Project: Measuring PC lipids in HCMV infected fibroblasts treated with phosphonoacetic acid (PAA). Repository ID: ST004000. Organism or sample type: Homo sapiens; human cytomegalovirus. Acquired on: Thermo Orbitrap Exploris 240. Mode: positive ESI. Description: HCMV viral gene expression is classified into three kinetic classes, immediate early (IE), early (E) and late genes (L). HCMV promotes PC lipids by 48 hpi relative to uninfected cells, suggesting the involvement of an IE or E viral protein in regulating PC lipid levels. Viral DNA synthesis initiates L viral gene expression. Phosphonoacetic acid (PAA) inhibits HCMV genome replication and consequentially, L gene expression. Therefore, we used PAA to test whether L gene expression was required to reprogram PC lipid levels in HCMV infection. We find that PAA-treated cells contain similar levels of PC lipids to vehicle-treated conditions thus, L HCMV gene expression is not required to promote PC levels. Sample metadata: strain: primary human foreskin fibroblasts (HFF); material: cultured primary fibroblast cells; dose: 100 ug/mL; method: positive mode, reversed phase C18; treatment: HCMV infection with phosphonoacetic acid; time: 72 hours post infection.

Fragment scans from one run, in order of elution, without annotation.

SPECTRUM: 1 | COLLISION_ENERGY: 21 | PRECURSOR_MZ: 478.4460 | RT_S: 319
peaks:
71.086 [5]
88.112 [100]
478.448 [5]

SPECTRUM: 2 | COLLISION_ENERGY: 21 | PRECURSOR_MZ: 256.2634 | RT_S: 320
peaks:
194.009 [1]
256.263 [100]

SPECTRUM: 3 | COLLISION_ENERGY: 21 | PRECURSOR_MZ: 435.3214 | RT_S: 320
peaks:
98.985 [19]
188.864 [19]
224.882 [21]
239.150 [20]
306.859 [19]
364.377 [23]
435.326 [100]

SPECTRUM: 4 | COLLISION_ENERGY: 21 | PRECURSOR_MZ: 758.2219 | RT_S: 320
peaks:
133.143 [3]
149.045 [6]
162.840 [2]
167.055 [3]
184.073 [6]
217.845 [2]
221.085 [7]
239.094 [5]
254.711 [2]
281.050 [10]
299.062 [26]
341.018 [7]
355.071 [12]
359.029 [13]
401.980 [2]
415.036 [12]
429.088 [15]
480.456 [3]
503.106 [10]
755.843 [2]
758.221 [100]

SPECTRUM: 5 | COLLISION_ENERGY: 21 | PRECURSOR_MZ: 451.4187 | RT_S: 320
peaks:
60.081 [100]
61.084 [11]
149.024 [3]
392.287 [4]
451.418 [11]

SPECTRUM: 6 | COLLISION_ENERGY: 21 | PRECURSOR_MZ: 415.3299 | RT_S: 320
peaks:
80.948 [3]
119.085 [4]
190.974 [1]
198.099 [1]
202.830 [1]
203.085 [7]
303.148 [1]
415.330 [100]

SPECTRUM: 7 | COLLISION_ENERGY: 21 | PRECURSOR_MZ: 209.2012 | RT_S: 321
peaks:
149.023 [5]
209.201 [100]

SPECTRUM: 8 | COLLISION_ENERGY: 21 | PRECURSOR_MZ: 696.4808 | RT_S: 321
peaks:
80.994 [5]
87.019 [4]
109.078 [5]
158.964 [8]
184.073 [100]
321.863 [5]
573.610 [5]
664.454 [88]
665.455 [5]
696.489 [10]

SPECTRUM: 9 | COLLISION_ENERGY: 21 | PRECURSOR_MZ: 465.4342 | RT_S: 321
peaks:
74.096 [100]
75.100 [14]
294.316 [6]
402.889 [3]
448.318 [5]
465.434 [4]

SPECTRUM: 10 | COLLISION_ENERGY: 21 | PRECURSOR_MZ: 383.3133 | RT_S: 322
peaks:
56.022 [1]
56.941 [1]
87.863 [1]
119.063 [1]
129.141 [1]
203.085 [6]
215.209 [1]
383.313 [100]

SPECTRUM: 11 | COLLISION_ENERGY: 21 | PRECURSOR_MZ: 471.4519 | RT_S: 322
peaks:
58.986 [16]
88.112 [100]
102.952 [19]
125.041 [19]
184.073 [19]
228.073 [19]
298.910 [18]
397.661 [19]
424.002 [23]

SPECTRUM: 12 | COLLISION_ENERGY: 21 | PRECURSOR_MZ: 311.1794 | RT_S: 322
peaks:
91.054 [29]
105.070 [100]
138.008 [6]
143.086 [6]
167.086 [14]
168.847 [6]
181.102 [16]
193.101 [14]
203.085 [35]
205.101 [11]
207.116 [7]
208.190 [8]
219.117 [15]
233.133 [26]
237.113 [7]
255.759 [6]
260.750 [6]
311.180 [85]

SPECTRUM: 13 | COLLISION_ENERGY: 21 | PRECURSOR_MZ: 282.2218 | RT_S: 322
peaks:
75.896 [2]
97.101 [4]
247.242 [2]
265.253 [4]
282.222 [100]

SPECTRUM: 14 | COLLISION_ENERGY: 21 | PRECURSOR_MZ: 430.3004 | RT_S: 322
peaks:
60.081 [13]
158.964 [100]
195.984 [10]
235.806 [10]
245.084 [9]
311.294 [22]
360.031 [17]
430.300 [99]

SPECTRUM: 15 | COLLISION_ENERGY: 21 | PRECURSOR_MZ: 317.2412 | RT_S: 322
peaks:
60.007 [22]
102.128 [100]
203.071 [22]
285.297 [47]
299.162 [30]
308.910 [19]

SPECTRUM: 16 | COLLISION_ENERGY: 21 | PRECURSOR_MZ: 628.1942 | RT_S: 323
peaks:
73.047 [12]
115.925 [7]
158.964 [17]
201.226 [8]
223.064 [64]
266.897 [9]
281.052 [15]
297.084 [15]
299.062 [21]
355.070 [100]
359.029 [15]
371.101 [94]
429.089 [11]
431.095 [8]
445.119 [24]
492.884 [9]
593.160 [16]
628.190 [17]

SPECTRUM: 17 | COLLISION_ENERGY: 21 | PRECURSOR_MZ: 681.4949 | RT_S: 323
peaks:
188.188 [9]
198.940 [11]
245.872 [9]
275.750 [10]
493.577 [11]
537.361 [9]
635.939 [8]
681.496 [100]

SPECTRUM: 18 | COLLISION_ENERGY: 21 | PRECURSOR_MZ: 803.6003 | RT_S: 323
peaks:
413.266 [100]

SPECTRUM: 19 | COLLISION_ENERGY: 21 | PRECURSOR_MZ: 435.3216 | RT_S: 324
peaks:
84.874 [88]
133.898 [97]
202.001 [96]
237.743 [100]
287.912 [97]

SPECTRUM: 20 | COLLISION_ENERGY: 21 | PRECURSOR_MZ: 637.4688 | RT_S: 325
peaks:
133.086 [9]
177.112 [13]
230.136 [6]
356.069 [5]
449.877 [5]
628.953 [7]
637.470 [100]

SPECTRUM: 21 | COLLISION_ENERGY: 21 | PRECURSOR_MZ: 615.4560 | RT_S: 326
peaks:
133.086 [22]
177.112 [11]
248.205 [6]
297.090 [6]
401.951 [7]
615.454 [100]

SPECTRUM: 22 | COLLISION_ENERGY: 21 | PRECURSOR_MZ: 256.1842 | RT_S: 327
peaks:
88.076 [6]
194.009 [9]
256.184 [100]

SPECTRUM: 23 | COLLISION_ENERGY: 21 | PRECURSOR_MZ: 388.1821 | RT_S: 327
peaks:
77.882 [31]
84.991 [32]
133.834 [31]
164.932 [40]
165.945 [31]
224.272 [34]
308.802 [29]
311.098 [100]

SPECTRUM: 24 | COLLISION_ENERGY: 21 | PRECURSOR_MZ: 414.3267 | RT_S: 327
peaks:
80.948 [7]
119.086 [5]
189.016 [9]
301.141 [26]
302.144 [38]
414.322 [100]

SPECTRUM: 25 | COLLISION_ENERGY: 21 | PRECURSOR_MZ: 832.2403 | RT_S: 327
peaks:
97.975 [4]
149.045 [7]
221.085 [8]
225.042 [5]
239.095 [7]
281.051 [7]
299.062 [16]
355.070 [43]
359.027 [9]
415.035 [8]
429.090 [7]
462.373 [5]
614.882 [4]
621.035 [4]
630.517 [5]
637.622 [5]
782.890 [5]
832.239 [100]

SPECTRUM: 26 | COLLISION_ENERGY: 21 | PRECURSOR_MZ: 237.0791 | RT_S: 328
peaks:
107.085 [2]
118.886 [2]
131.085 [53]
172.101 [2]
222.140 [5]
237.079 [100]

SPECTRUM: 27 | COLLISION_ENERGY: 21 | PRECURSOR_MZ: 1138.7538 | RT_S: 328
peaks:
219.174 [6]
415.174 [3]
471.238 [2]
563.176 [3]
563.227 [31]
619.290 [21]
620.294 [2]
675.352 [27]
676.354 [2]
711.280 [3]
729.290 [18]
730.289 [3]
731.414 [31]
732.415 [4]
735.370 [2]
767.340 [3]
785.353 [8]
787.476 [11]
823.404 [2]
841.410 [3]
843.542 [11]
1138.755 [100]

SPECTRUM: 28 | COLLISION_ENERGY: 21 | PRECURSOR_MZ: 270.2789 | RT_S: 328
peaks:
55.165 [2]
55.672 [2]
60.568 [2]
64.221 [2]
64.439 [2]
66.777 [2]
81.582 [2]
102.807 [2]
137.430 [2]
191.396 [2]
270.279 [100]

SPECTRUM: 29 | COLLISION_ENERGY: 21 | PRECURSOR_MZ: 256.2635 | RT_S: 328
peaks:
194.009 [1]
256.263 [100]

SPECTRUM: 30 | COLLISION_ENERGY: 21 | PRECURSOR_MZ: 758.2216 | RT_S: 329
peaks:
120.071 [2]
149.045 [8]
184.074 [9]
201.112 [3]
221.084 [13]
225.043 [5]
226.231 [3]
239.096 [5]
256.034 [3]
281.050 [13]
284.706 [3]
299.062 [28]
339.850 [2]
341.019 [6]
355.070 [11]
359.027 [14]
415.037 [12]
429.089 [15]
503.107 [10]
758.222 [100]

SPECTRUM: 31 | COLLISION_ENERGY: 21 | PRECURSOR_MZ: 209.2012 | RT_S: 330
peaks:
127.123 [1]
149.023 [5]
167.034 [1]
203.085 [2]
209.201 [100]

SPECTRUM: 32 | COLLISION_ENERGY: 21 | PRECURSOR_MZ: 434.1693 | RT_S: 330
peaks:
163.061 [8]
181.071 [5]
203.085 [7]
237.079 [100]
385.117 [22]
434.170 [13]

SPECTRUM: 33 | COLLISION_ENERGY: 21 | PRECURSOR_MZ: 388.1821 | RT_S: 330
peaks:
149.024 [72]
176.025 [44]
283.263 [100]
329.220 [37]

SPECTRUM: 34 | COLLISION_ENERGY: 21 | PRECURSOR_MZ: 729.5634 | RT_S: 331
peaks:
339.288 [6]
413.266 [100]
414.270 [3]

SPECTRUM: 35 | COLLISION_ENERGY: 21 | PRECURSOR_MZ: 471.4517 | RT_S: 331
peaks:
80.948 [35]
88.112 [100]
126.042 [21]
163.183 [18]
338.342 [29]
338.978 [19]
344.662 [18]

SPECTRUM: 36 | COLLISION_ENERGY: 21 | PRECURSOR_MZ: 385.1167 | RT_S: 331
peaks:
149.045 [4]
163.060 [96]
181.071 [65]
237.079 [5]
281.051 [13]
299.062 [22]
338.342 [9]
339.345 [3]
385.117 [100]

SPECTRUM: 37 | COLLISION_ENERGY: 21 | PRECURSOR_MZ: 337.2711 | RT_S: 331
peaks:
192.907 [1]
195.130 [2]
256.263 [2]
321.316 [3]
337.271 [100]

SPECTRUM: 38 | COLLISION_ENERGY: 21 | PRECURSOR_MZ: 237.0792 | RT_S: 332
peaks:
53.125 [34]
60.364 [35]
80.712 [36]
87.261 [40]
90.934 [44]
92.163 [40]
96.067 [36]
99.304 [32]
102.128 [100]
105.711 [44]

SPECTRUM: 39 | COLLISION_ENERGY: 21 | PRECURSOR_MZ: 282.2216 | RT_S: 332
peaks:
53.209 [2]
59.272 [2]
64.370 [2]
112.570 [2]
153.687 [2]
184.331 [2]
203.085 [9]
282.222 [100]

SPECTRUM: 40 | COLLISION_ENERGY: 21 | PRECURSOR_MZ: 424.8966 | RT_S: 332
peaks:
67.960 [13]
158.964 [100]
169.964 [14]
239.150 [14]
280.109 [14]
388.063 [14]
407.337 [17]
424.896 [53]

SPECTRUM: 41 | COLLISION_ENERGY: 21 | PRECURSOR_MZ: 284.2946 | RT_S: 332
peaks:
284.295 [100]

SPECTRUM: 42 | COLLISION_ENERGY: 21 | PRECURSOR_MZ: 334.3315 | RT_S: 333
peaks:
121.011 [17]
129.964 [19]
203.085 [100]

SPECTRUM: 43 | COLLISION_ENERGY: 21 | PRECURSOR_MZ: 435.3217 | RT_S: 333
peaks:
56.937 [4]
66.922 [4]
237.079 [36]
238.080 [45]
239.076 [10]
386.119 [18]
387.118 [6]
435.325 [100]

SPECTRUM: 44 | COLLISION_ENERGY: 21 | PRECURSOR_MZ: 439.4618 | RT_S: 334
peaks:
102.128 [100]
131.116 [45]
169.193 [43]
202.090 [91]
357.256 [50]
357.902 [50]

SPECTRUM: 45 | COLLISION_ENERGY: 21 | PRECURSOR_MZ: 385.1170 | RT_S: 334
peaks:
63.904 [25]
107.991 [26]
163.061 [100]
164.060 [41]
181.071 [86]
182.071 [42]
300.064 [28]
339.346 [34]

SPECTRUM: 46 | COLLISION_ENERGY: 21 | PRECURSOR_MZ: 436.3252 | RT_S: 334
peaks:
63.937 [22]
71.886 [19]
125.000 [25]
149.023 [34]
158.965 [21]
160.975 [17]
167.034 [25]
203.085 [100]
237.079 [31]
239.076 [38]
248.749 [20]
387.116 [20]
389.813 [24]
391.286 [50]
436.327 [99]

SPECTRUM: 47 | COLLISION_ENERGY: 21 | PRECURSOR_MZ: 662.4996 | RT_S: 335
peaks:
136.062 [66]
184.074 [9]
202.090 [12]
209.200 [7]
507.978 [7]
551.327 [9]
662.500 [100]

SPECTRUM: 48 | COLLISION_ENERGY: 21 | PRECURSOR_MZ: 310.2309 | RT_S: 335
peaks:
63.892 [3]
98.871 [3]
103.892 [3]
104.854 [4]
125.107 [22]
144.004 [3]
175.929 [4]
203.085 [19]
207.186 [47]
225.044 [3]
310.231 [100]

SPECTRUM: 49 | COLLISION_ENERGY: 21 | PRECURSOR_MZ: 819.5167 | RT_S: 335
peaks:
183.220 [54]
184.073 [80]
202.090 [80]
429.239 [100]
440.068 [49]
527.418 [58]
620.709 [46]

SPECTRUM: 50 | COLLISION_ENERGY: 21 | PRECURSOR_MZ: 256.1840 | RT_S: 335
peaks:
88.076 [3]
194.009 [8]
256.184 [100]

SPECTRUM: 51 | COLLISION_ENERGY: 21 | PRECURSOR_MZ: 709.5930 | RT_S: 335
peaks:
83.079 [16]
116.929 [16]
117.091 [30]
175.133 [35]
184.074 [38]
233.175 [19]
425.310 [100]
692.568 [30]

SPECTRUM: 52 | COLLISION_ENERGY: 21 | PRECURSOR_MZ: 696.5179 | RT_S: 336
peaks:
88.112 [7]
158.964 [7]
167.993 [4]
184.073 [100]
191.203 [4]
209.826 [4]
253.803 [4]
359.188 [4]
413.266 [26]
696.517 [72]

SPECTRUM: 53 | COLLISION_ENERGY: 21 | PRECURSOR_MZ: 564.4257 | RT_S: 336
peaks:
88.042 [89]
194.952 [81]
204.135 [84]
227.148 [88]
244.293 [82]
301.358 [83]
380.356 [84]
479.167 [100]

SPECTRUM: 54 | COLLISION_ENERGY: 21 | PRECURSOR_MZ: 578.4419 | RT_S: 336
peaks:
63.066 [14]
107.967 [19]
151.880 [15]
156.995 [15]
184.073 [100]
277.831 [15]
352.424 [15]

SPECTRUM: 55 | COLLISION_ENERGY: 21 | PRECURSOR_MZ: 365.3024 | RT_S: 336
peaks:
365.302 [100]

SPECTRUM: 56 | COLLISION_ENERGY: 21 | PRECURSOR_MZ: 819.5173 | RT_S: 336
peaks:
105.070 [65]
145.875 [65]
168.044 [67]
184.073 [69]
196.130 [83]
413.266 [100]
567.562 [76]
718.916 [66]

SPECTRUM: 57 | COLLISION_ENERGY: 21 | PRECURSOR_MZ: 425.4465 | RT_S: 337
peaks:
59.049 [22]
64.977 [26]
90.977 [23]
111.919 [17]
158.964 [93]
203.085 [100]
220.178 [17]
258.176 [23]
349.342 [17]
365.192 [22]
371.680 [21]

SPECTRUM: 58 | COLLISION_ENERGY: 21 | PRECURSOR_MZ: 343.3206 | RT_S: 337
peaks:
55.054 [11]
57.034 [43]
57.070 [41]
65.948 [9]
69.070 [52]
71.086 [31]
75.044 [63]
83.086 [75]
85.101 [23]
93.055 [51]
97.101 [87]
99.117 [9]
100.033 [9]
111.117 [56]
125.133 [38]
132.839 [10]
148.055 [9]
168.200 [9]
206.988 [10]
343.318 [100]

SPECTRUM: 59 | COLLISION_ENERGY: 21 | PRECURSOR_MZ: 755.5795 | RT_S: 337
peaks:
301.141 [5]
365.303 [15]
413.266 [100]
414.269 [3]

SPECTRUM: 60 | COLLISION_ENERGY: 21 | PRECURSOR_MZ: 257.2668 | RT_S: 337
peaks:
195.013 [1]
196.006 [1]
257.267 [100]

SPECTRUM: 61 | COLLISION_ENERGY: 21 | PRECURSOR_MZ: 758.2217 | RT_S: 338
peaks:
149.045 [7]
167.055 [4]
184.073 [15]
221.084 [8]
225.043 [7]
239.094 [8]
281.051 [13]
299.062 [31]
334.655 [2]
341.018 [7]
355.071 [11]
359.029 [15]
367.281 [4]
413.267 [5]
414.269 [8]
415.037 [10]
415.272 [7]
429.088 [10]
461.365 [3]
503.106 [9]
707.885 [3]
758.221 [100]

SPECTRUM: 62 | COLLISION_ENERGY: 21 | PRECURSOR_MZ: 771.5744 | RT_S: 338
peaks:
301.142 [4]
381.298 [4]
413.266 [100]
414.269 [4]

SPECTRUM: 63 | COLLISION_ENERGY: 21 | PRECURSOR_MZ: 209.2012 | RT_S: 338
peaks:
149.023 [21]
150.026 [1]
167.034 [3]
209.201 [100]
